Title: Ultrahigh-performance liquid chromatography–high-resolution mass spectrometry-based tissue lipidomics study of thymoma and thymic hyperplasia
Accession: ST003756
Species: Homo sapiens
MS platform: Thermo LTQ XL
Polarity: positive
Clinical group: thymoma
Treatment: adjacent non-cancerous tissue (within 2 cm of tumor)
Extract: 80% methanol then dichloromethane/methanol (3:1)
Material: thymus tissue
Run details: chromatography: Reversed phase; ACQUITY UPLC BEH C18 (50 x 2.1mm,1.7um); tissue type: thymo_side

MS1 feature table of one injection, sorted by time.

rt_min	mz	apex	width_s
8.36	604.579	8.3e3	14
8.36	384.934	7.6e3	72
8.36	196.815	6.7e3	11
8.36	704.520	3.4e3	12
8.36	792.570	3.3e3	9
8.38	798.597	8.6e3	21
8.38	268.300	4.8e3	13
8.39	708.468	3.3e3	8
8.39	174.127	3.0e3	44
8.41	765.575	7.3e3	12
8.41	978.758	7.1e3	46
8.41	708.561	4.0e3	12
8.43	734.586	3.3e3	8
8.43	750.540	3.0e3	31
8.45	754.535	1.2e4	14
8.45	731.489	6.4e3	12
8.45	734.524	4.9e3	11
8.45	144.065	4.4e3	12
8.46	663.452	4.8e4	13
8.46	764.571	1.4e4	14
8.46	607.369	7.6e3	4
8.46	1005.776	6.0e3	31
8.46	685.434	5.3e3	11
8.46	850.673	4.3e3	46
8.48	836.615	4.7e3	14
8.48	976.741	4.3e3	36
8.48	709.484	3.9e3	11
8.48	794.815	3.4e3	25
8.48	832.237	3.2e3	30
8.50	582.507	1.3e4	13
8.50	478.291	8.5e3	13
8.50	906.604	8.0e3	12
8.50	611.541	5.8e3	15
8.50	708.552	3.8e3	7
8.50	495.237	3.6e3	17
8.50	965.781	3.6e3	61
8.52	732.552	4.2e4	13
8.52	198.708	4.6e3	18
8.52	551.298	3.9e3	19
8.53	807.613	5.8e3	14
8.53	658.538	4.6e3	14
8.53	1007.791	4.5e3	43
8.53	518.454	3.8e3	48
8.53	118.122	3.5e3	82
8.55	610.538	1.4e4	14
8.55	196.809	5.9e3	10
8.55	979.760	4.1e3	52
8.55	686.569	3.6e3	18
8.57	607.374	4.3e3	16
8.57	198.706	4.2e3	24
8.61	719.604	1.6e4	14
8.61	1006.788	7.0e3	39
8.61	613.182	4.6e3	7
8.61	464.371	3.5e3	19
8.64	636.554	1.3e4	14
8.66	727.546	3.5e3	24
8.68	143.154	7.8e3	86
8.68	150.112	7.2e3	17
8.70	608.522	1.3e4	22
8.72	726.541	7.7e3	18
8.73	981.776	3.8e3	51
8.75	946.767	4.8e3	22
8.77	520.506	9.4e3	13
8.77	838.555	8.3e3	33
8.77	752.556	5.8e3	15
8.77	609.526	5.1e3	29
8.77	816.562	4.4e3	25
8.79	196.808	7.0e3	6
8.79	734.447	5.0e3	11
8.79	934.730	4.8e3	27
8.80	814.556	4.6e4	24
8.80	734.534	2.5e4	18
8.80	700.526	1.5e4	14
8.80	734.613	1.4e4	15
8.80	734.680	7.7e3	13
8.80	731.570	6.9e3	13
8.80	734.455	5.0e3	13
8.82	850.535	1.1e4	13
8.82	734.658	7.4e3	13
8.82	734.672	6.8e3	9
8.82	734.462	5.6e3	12
8.82	116.081	4.1e3	61
8.84	731.672	4.4e3	13
8.84	521.509	4.3e3	15
8.84	183.895	4.0e3	16
8.84	429.345	3.9e3	9
8.84	782.602	3.0e3	15
8.85	815.559	2.2e4	21
8.85	756.549	1.6e4	13
8.85	798.597	1.2e4	15
8.85	183.645	8.4e3	16
8.85	822.539	3.7e3	14
8.87	730.538	1.6e4	18
8.87	768.549	1.4e4	15
8.87	735.522	9.3e3	8
8.87	198.709	8.3e3	11
8.87	963.765	6.5e3	21
8.87	735.618	5.7e3	10
8.87	966.020	3.5e3	9
8.87	618.255	3.1e3	9
